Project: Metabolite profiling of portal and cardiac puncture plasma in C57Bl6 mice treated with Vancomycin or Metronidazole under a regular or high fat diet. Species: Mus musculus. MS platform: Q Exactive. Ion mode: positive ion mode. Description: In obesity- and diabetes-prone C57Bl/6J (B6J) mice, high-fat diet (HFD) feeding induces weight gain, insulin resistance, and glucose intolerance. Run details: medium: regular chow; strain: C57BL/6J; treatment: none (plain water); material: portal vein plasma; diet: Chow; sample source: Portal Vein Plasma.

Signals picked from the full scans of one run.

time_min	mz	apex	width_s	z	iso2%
8.64	216.062	9.0e5	3	-	-
8.64	118.086	5.9e5	2	-	-
8.65	132.076	1.1e6	1	-	-
8.65	262.127	2.0e5	4	1	-
8.65	255.089	1.9e6	4	1	5
8.65	277.071	9.6e5	3	1	5
8.65	246.132	3.8e5	3	1	-
8.65	584.352	1.2e6	9	2	-
8.65	293.045	4.5e5	4	1	10
8.65	116.070	4.2e5	1	-	-
8.66	245.159	3.2e5	4	1	-
8.67	256.211	6.1e5	3	1	-
8.67	253.182	2.4e5	4	2	-
8.67	112.005	2.2e5	1	-	-
8.68	585.355	2.3e5	10	-	-
8.69	144.981	4.1e5	34	-	-
8.69	85.027	1.7e5	1	-	-
8.69	192.061	1.5e6	9	1	-
8.69	284.206	4.7e5	4	2	-
8.69	100.111	2.7e5	22	-	-
8.69	82.537	2.2e5	2	-	-
8.70	152.035	2.4e6	7	-	-
8.70	205.120	7.9e5	1	-	-
8.70	129.019	4.9e5	7	-	-
8.70	154.035	2.1e5	3	-	-
8.70	244.211	1.9e6	4	1	-
8.70	276.117	1.5e6	4	-	-
8.70	265.014	8.2e5	5	-	-
8.70	130.016	5.3e5	7	-	-
8.70	194.059	2.9e5	8	-	-
8.70	291.974	1.9e5	4	-	-
8.70	243.995	1.6e5	2	-	-
8.71	160.132	9.2e5	4	1	-
8.71	82.013	1.7e5	4	-	-
8.71	123.040	2.0e5	5	-	-
8.72	114.558	3.1e5	3	-	-
8.72	102.090	2.4e5	3	-	-
8.72	205.135	2.4e5	1	-	-
8.72	267.011	2.4e5	5	-	-
8.73	205.120	1.9e6	3	-	-
